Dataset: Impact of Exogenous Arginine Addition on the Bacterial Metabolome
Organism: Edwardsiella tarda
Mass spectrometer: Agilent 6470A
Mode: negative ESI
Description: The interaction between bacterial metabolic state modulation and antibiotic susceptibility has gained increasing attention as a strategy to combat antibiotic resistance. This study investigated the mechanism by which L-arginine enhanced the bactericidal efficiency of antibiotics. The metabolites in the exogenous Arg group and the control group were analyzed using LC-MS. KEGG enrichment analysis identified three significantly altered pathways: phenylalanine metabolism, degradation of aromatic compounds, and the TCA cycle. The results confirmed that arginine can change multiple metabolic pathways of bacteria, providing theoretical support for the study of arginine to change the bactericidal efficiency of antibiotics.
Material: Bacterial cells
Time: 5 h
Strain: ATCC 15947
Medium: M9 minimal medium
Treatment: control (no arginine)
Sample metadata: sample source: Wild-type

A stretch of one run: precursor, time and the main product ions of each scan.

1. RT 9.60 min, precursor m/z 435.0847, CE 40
mz,intensity
78.9578,2
185.0210,3
267.2332,100
268.2358,2

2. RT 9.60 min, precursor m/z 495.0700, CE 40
mz,intensity
55.0301,3
78.9578,19
152.9948,28
218.2780,2
227.0319,4
267.2328,100

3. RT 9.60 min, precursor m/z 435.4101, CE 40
mz,intensity
78.9578,3
110.9840,3
185.0211,3
267.2334,100
268.2362,8

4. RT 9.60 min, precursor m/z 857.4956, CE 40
mz,intensity
78.9578,54
96.9683,5
110.9843,3
152.9948,100
167.0101,2
171.0051,2
185.0211,2
253.2171,31
267.2328,64
268.2362,2
421.2358,77
422.2380,3
435.2514,31

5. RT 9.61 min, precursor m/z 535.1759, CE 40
mz,intensity
78.9579,56
99.9245,14
110.9840,10
115.9196,11
116.9274,11
152.9946,9
178.8836,33
179.8913,18
180.8992,13
193.9072,32
194.9149,13
196.8942,46
210.9101,7
218.0732,6
249.9333,5
266.9375,5
267.2321,12
535.1772,100

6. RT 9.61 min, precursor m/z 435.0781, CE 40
mz,intensity
78.9578,2
185.0211,3
267.2333,100

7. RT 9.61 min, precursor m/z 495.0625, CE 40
mz,intensity
55.0301,2
78.9578,14
152.9948,27
218.0036,3
227.0322,4
267.2330,100

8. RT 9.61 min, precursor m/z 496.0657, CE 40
mz,intensity
55.0301,2
78.9579,15
152.9949,32
227.0321,5
267.2332,100
268.2365,46

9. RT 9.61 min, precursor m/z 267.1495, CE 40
mz,intensity
66.8067,100

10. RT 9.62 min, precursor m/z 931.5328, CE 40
mz,intensity
78.9578,12
152.9947,24
218.7460,2
227.0322,3
267.2328,91
268.2361,5
495.2724,100
496.2774,6

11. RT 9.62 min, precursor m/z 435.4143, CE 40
mz,intensity
78.9578,3
110.9839,2
185.0212,3
267.2333,100
268.2362,7

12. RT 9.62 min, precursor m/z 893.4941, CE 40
mz,intensity
78.9578,4
110.9840,3
185.0208,3
267.2332,100
268.2360,4
435.2513,41
893.4937,8

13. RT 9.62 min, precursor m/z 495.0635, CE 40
mz,intensity
55.0301,2
78.9578,15
152.9948,27
227.0323,3
267.2329,100
268.2367,4

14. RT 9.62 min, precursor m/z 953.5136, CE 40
mz,intensity
78.9578,16
152.9947,27
227.0320,4
267.2328,100
268.2370,6
435.2528,4
495.2726,87
496.2751,5
953.5198,4

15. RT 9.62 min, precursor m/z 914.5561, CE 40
mz,intensity
78.9578,17
140.0107,4
152.9946,3
196.0374,7
214.0495,3
267.2327,63
268.2359,4
281.2482,100
282.2519,5
283.0574,3
378.3073,2
435.2523,33
445.9456,2
478.2937,84
479.2975,4
492.2757,3
568.6228,2

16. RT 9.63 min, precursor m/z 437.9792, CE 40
mz,intensity
78.9578,4
110.9841,3
185.0204,3
187.0252,2
218.7740,3
267.2329,53
268.2363,51
269.2392,100
270.2424,8

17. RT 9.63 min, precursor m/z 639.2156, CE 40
mz,intensity
78.9580,5
110.9841,4
112.9843,15
115.9194,4
130.9434,2
167.0104,2
185.0210,2
267.2327,100
268.2352,4
435.2517,41
503.2388,22

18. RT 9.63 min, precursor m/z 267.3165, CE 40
mz,intensity
218.0023,100
218.0292,59

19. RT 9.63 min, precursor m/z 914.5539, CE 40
mz,intensity
78.9578,19
140.0101,3
152.9940,3
196.0383,9
214.0472,3
224.8595,3
267.2328,66
267.2654,4
268.2349,3
281.2115,2
281.2482,100
281.2841,4
282.2496,4
435.2515,29
436.2523,2
478.2934,96
479.2957,3
492.2754,2

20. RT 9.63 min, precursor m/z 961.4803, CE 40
mz,intensity
78.9578,5
110.9839,3
167.0102,2
185.0207,3
267.2327,100
268.2361,6
435.2513,38
436.2550,2
503.2387,9
893.4949,11

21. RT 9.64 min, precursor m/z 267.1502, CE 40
mz,intensity
218.7564,100
267.1463,95

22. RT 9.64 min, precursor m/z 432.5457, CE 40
mz,intensity
78.9579,12
185.0215,17
192.0598,12
218.7470,52
218.7804,21
220.9172,20
220.9376,25
251.1171,11
265.2156,100

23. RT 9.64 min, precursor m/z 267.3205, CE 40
mz,intensity
66.8066,100
267.3226,72

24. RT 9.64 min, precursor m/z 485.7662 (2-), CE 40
mz,intensity
78.9578,23
80.9620,3
152.9948,55
153.9986,9
154.9991,13
218.3055,13
227.0319,4
227.2008,25
228.0354,3
228.2043,3
253.2167,24
254.2199,3
255.2327,85
256.2361,70
257.2391,100
258.2409,4
485.7684,5
743.3336,3

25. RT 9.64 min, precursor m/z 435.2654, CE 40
mz,intensity
78.9578,2
185.0212,3
267.2333,100
268.2362,3

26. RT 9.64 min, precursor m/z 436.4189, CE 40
mz,intensity
78.9578,3
110.9841,3
185.0209,3
267.2329,25
268.2366,100

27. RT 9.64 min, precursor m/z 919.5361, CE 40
mz,intensity
78.9578,15
152.9946,22
255.2327,100
255.2634,4
256.2350,4
267.2327,4
268.2352,2
418.1173,2
483.2721,98
484.2754,6
668.1624,3
668.3129,2
694.6370,5

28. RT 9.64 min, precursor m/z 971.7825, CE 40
mz,intensity
78.9578,64
96.9685,5
152.9947,78
185.0209,2
227.2012,22
253.2169,21
267.2327,100
268.2374,4
381.2044,2
435.2513,48
436.2550,3
520.2673,15
546.2801,11

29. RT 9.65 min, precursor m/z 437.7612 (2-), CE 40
mz,intensity
78.9577,3
110.9839,3
185.0215,2
267.2329,51
268.2364,49
269.2393,100
270.2421,6

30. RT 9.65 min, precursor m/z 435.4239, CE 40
mz,intensity
78.9578,3
110.9839,2
185.0211,3
267.2334,100
